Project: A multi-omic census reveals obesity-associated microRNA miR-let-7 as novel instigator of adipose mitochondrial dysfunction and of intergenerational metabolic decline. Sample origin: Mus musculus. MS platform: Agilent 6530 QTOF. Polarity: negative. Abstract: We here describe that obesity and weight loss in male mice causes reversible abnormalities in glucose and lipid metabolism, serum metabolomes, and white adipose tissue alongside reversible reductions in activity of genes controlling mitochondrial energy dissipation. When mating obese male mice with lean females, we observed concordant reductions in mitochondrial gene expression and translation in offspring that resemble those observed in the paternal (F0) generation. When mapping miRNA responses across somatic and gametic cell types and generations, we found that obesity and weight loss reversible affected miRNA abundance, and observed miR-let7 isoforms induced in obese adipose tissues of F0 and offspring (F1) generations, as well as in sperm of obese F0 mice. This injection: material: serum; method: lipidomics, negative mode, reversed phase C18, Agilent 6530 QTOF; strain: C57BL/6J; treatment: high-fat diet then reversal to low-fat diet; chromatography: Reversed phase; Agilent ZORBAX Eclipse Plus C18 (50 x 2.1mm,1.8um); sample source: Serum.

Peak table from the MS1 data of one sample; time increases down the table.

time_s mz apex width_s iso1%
796 792.858 1.4e3 32 -
796 560.989 1.2e3 10 -
796 225.994 2.0e3 28 -
796 613.006 1.9e3 14 -
796 1177.781 1.1e3 19 -
797 325.182 1.5e3 31 -
797 139.010 1.4e3 12 -
798 449.015 1.4e3 7 -
798 241.215 1.2e3 8 -
798 469.203 2.8e3 3 -
798 522.996 1.7e3 4 -
798 311.168 1.7e3 6 -
798 169.062 1.6e3 2 -
798 465.015 1.4e3 74 -
798 374.996 1.3e3 22 -
798 363.248 1.2e3 41 -
799 447.015 2.8e3 11 -
799 365.029 2.4e3 4 -
799 151.000 1.2e3 6 -
799 529.005 2.6e3 27 -
799 203.100 1.5e3 12 -
800 438.968 2.2e3 62 -
800 375.178 1.8e3 24 -
800 991.005 1.2e3 11 -
800 827.032 1.1e3 4 -
800 337.228 1.1e3 10 -
800 456.030 1.2e3 4 -
800 629.023 1.2e3 3 -
801 422.130 1.7e3 12 -
801 217.121 1.6e3 10 -
801 102.933 1.3e3 29 -
801 226.983 1.1e3 7 -
801 256.236 1.7e3 11 -
802 848.985 1.7e3 153 -
802 270.089 1.6e3 17 -
802 299.144 1.2e3 9 -
802 739.014 1.2e3 51 -
803 468.305 1.1e3 40 -
803 373.199 1.1e3 4 -
803 283.032 2.9e3 14 -
803 155.000 2.5e3 63 -
803 663.037 1.8e3 37 -
804 159.076 2.8e3 12 -
804 253.031 2.1e3 29 -
804 155.028 1.5e3 11 -
804 146.967 1.4e3 3 -
804 486.988 1.2e3 6 -
804 239.000 1.1e3 10 -
804 605.004 1.6e3 5 -
804 309.172 1.5e3 5 -
804 856.999 1.3e3 6 -
804 1094.985 1.2e3 31 -
805 337.232 1.2e3 8 -
806 633.233 1.9e3 3 -
807 101.017 1.8e3 3 -
807 353.207 1.4e3 15 -
807 373.204 1.2e3 3 -
807 445.984 1.1e3 8 -
807 529.000 2.6e3 4 31
807 520.906 1.2e3 8 -
808 356.966 1.5e3 18 -
808 962.045 1.4e3 71 -
808 449.019 1.2e3 5 -
808 693.007 2.1e3 67 -
808 241.094 1.5e3 14 -
808 309.176 1.3e3 4 -
808 382.132 1.3e3 39 -
808 383.012 1.2e3 6 -
809 800.020 1.2e3 81 -
809 367.028 1.1e3 10 -
809 1021.000 1.1e3 22 -
809 447.011 2.9e3 8 -
809 365.027 2.7e3 31 -
809 650.993 1.6e3 73 -
809 227.200 1.4e3 52 -
809 209.006 1.4e3 4 -
809 538.029 1.2e3 11 -
810 522.996 1.7e3 10 -
811 693.001 2.3e3 14 -
811 286.185 1.4e3 35 -
811 128.033 1.2e3 4 -
811 498.017 1.1e3 7 -
811 225.995 2.1e3 35 -
811 146.969 1.4e3 22 -
811 445.989 1.3e3 35 -
812 100.999 2.4e3 11 -
812 529.008 2.3e3 4 -
812 568.993 1.2e3 30 -
812 261.134 1.1e3 15 -
813 309.172 1.5e3 20 -
813 217.121 1.5e3 7 -
813 857.000 1.3e3 5 -
813 423.119 1.4e3 6 -
813 478.990 1.1e3 25 -
813 421.150 1.1e3 7 -
814 101.001 2.4e3 10 -
814 613.013 1.8e3 28 -
814 611.002 2.3e3 8 -
814 174.002 1.7e3 56 -
814 139.007 1.5e3 23 -
814 939.003 1.2e3 33 -
814 394.978 1.1e3 12 -
814 363.134 1.1e3 8 -
815 365.025 2.6e3 3 -
815 353.210 1.4e3 19 -
815 301.005 1.4e3 4 -
815 198.039 1.3e3 7 -
815 382.136 1.2e3 5 -
815 1207.047 1.2e3 22 -
815 1080.985 1.2e3 85 -
815 643.000 1.2e3 13 -
816 367.028 1.3e3 15 -
816 327.112 1.1e3 11 -
817 113.070 3.1e3 4 -
817 551.218 2.7e3 9 -
817 529.004 2.4e3 10 -
817 949.006 1.2e3 7 -
817 400.145 1.1e3 14 -
817 523.330 1.1e3 57 -
817 225.026 2.1e3 13 -
817 538.026 1.4e3 20 -
818 256.235 2.0e3 43 -
818 203.031 1.8e3 28 -
818 203.104 1.3e3 6 -
819 523.004 1.8e3 2 -
819 356.966 1.3e3 27 -
819 702.024 1.2e3 8 -
819 857.011 1.3e3 14 -
820 663.039 1.8e3 16 -
820 270.090 1.4e3 20 -
820 337.228 1.2e3 20 -
820 449.013 1.2e3 6 -
820 447.010 2.9e3 4 -
820 289.020 1.5e3 8 -
820 389.288 1.4e3 23 -
820 363.985 1.2e3 17 -
821 745.028 1.4e3 6 -
821 875.016 1.1e3 15 -
821 241.092 1.4e3 15 -
821 374.993 1.2e3 2 -
822 449.021 1.3e3 6 -
822 221.003 1.2e3 9 -
822 195.082 1.1e3 4 -
822 226.981 1.1e3 10 -
822 311.165 1.8e3 53 -
822 859.014 1.3e3 95 -
823 423.125 1.4e3 5 -
823 1183.007 1.2e3 58 -
823 850.997 1.2e3 7 -
823 560.993 1.1e3 30 -
824 610.998 2.5e3 4 -
824 308.002 2.0e3 4 -
824 435.168 1.4e3 11 -
824 202.033 1.1e3 6 -
824 401.128 1.1e3 23 -
824 792.861 1.1e3 53 -
825 1207.050 1.5e3 23 -
825 384.175 1.2e3 52 -
825 422.996 1.1e3 7 -
825 308.000 2.3e3 26 -
825 531.020 1.4e3 13 -
825 179.057 1.2e3 4 -
826 363.984 1.3e3 21 -
826 480.983 1.2e3 6 -
826 116.928 1.1e3 17 -
826 1045.019 1.1e3 17 -
826 464.135 1.9e3 138 -
826 303.000 1.2e3 11 -
826 478.989 1.2e3 22 -
826 827.022 1.1e3 7 -
827 389.290 1.3e3 26 -
827 840.997 1.2e3 6 -
827 939.001 1.2e3 10 -
827 423.119 1.1e3 5 -
828 693.005 2.5e3 11 -
828 225.024 2.2e3 18 -
828 241.090 1.5e3 5 -
828 814.994 1.4e3 30 -
828 422.135 1.3e3 18 -
828 692.004 1.3e3 5 -
828 286.183 1.3e3 29 -
828 179.059 1.2e3 14 -
829 100.999 2.4e3 31 -
829 527.993 1.3e3 29 -
829 146.967 1.2e3 2 -
829 465.019 1.1e3 5 -
829 198.042 1.1e3 8 -
829 294.179 1.1e3 18 -
830 217.123 1.5e3 3 -
830 384.180 1.2e3 4 -
830 732.995 1.5e3 72 -
830 226.982 1.2e3 7 -
830 239.002 1.1e3 8 -
831 447.016 3.4e3 19 -
831 203.031 2.0e3 23 -
831 337.233 1.2e3 5 -
831 732.017 1.1e3 29 -
832 547.019 1.3e3 38 -
832 198.042 1.2e3 2 -
832 270.092 1.2e3 6 -
832 221.002 1.4e3 7 -
832 394.979 1.2e3 16 -
833 169.061 1.3e3 8 -
833 896.994 1.2e3 30 -
833 174.002 1.1e3 24 -
834 551.217 2.7e3 3 -
834 325.180 1.3e3 3 -
834 520.907 1.2e3 15 -
834 170.006 1.2e3 7 -
834 1085.028 1.2e3 75 -
834 155.078 1.1e3 7 -
834 283.033 2.9e3 11 -
834 289.024 1.5e3 10 -
834 422.994 1.3e3 8 -
835 101.017 1.9e3 3 -
835 449.016 1.6e3 4 -
835 189.086 1.3e3 15 -
835 711.020 1.3e3 34 -
835 322.986 1.1e3 17 -
835 241.093 1.5e3 9 -
836 142.117 1.4e3 4 -
836 270.089 1.3e3 20 -
836 212.100 1.2e3 16 -
836 309.174 1.5e3 18 -
837 375.178 1.8e3 32 -
838 102.934 1.5e3 30 -
838 374.993 1.4e3 2 -
838 1207.042 1.3e3 4 -
838 978.996 1.2e3 77 -
838 181.070 1.2e3 8 -
838 732.990 1.5e3 9 -
838 227.201 1.4e3 15 -
838 568.996 1.4e3 19 -
838 1012.988 1.3e3 63 -
838 531.008 1.3e3 4 -
838 195.082 1.3e3 10 -
838 299.148 1.2e3 6 -
839 613.010 1.8e3 15 -
839 233.030 1.2e3 15 -
839 197.962 1.5e3 47 -
839 827.032 1.2e3 29 -
839 370.014 1.2e3 7 -
840 217.122 1.4e3 7 -
840 238.996 1.3e3 8 -
840 423.124 1.3e3 10 -
840 159.076 2.8e3 6 -
840 202.032 1.2e3 13 -
840 337.232 1.1e3 6 -
841 225.026 2.4e3 14 -
841 921.031 1.8e3 53 -
841 594.971 1.3e3 9 -
841 382.136 1.2e3 5 -
842 1101.007 1.6e3 63 40
842 146.969 1.3e3 15 -
842 551.217 2.9e3 6 -
842 271.087 1.7e3 5 -
842 963.037 1.4e3 15 -
842 212.097 1.3e3 3 -
842 179.061 1.2e3 4 -
843 881.036 1.3e3 36 -
844 341.110 1.6e3 19 -
844 909.013 1.2e3 5 -
844 353.208 1.2e3 11 -
844 1183.008 1.3e3 24 -
844 270.090 1.3e3 18 -
844 449.018 1.2e3 5 -
845 611.004 2.6e3 27 -
845 241.096 1.4e3 7 -
845 353.211 1.2e3 6 -
845 384.174 1.2e3 3 -
845 1038.021 1.1e3 35 -
846 283.034 2.8e3 6 -
846 370.010 1.2e3 6 -
847 613.014 1.8e3 14 -
847 384.177 1.2e3 5 -
847 203.099 1.2e3 5 -
847 363.988 1.1e3 6 -
847 1094.989 1.4e3 42 -
848 311.166 1.4e3 7 -
848 212.098 1.3e3 4 -
848 560.994 1.2e3 12 -
848 365.027 2.8e3 31 -
848 881.031 1.4e3 16 -
848 226.979 1.3e3 7 -
848 363.137 1.2e3 16 -
849 308.000 2.1e3 13 -
849 445.988 1.3e3 31 -
849 283.029 2.5e3 6 -
849 520.965 2.1e3 12 -
849 422.131 1.5e3 34 -
849 1176.979 1.2e3 7 -
850 498.022 1.1e3 6 -
851 539.000 2.0e3 36 -
851 423.119 1.6e3 17 -
851 200.971 1.3e3 28 -
851 401.130 1.2e3 9 -
852 382.132 1.6e3 13 -
852 241.093 1.4e3 8 -
852 997.020 1.2e3 5 -
852 363.251 1.1e3 13 -
852 370.017 1.1e3 7 -
853 447.018 3.6e3 17 -
853 303.000 1.3e3 18 -
853 203.101 1.4e3 37 -
853 142.115 1.3e3 2 -
853 99.006 1.2e3 18 -
854 217.118 1.4e3 4 -
854 325.182 1.4e3 30 -
855 212.100 1.5e3 4 -
855 1127.022 1.2e3 10 -
855 308.002 1.8e3 4 -
855 384.175 1.3e3 12 -
855 363.985 1.2e3 11 -
856 531.017 1.3e3 27 -
857 611.004 2.8e3 5 -
857 179.057 1.5e3 9 -
857 404.990 1.2e3 7 -
857 657.015 1.2e3 3 -
858 554.009 2.7e3 98 -
858 221.001 1.3e3 5 -
858 212.095 1.2e3 8 -
859 154.998 2.0e3 2 -
859 568.992 1.4e3 31 -
859 128.033 1.1e3 11 -
859 676.987 1.2e3 9 -
860 531.009 1.3e3 3 -
860 311.168 1.4e3 7 -
860 933.000 1.2e3 4 -
861 212.099 1.3e3 5 -
862 101.002 2.4e3 11 -
862 173.999 1.2e3 4 -
862 203.098 1.2e3 9 -
862 702.024 1.5e3 4 -
862 169.060 1.3e3 10 -
862 448.034 1.2e3 9 -
863 732.991 1.5e3 8 -
863 239.002 1.5e3 3 -
863 337.227 1.3e3 7 -
863 113.071 3.0e3 6 -
863 539.005 1.7e3 3 -
865 881.042 1.5e3 14 -
866 514.324 1.1e3 3 -
867 241.095 1.4e3 10 -
867 198.041 1.2e3 3 -
867 225.024 2.4e3 14 -
867 947.027 1.7e3 62 -
867 1113.017 1.1e3 30 -
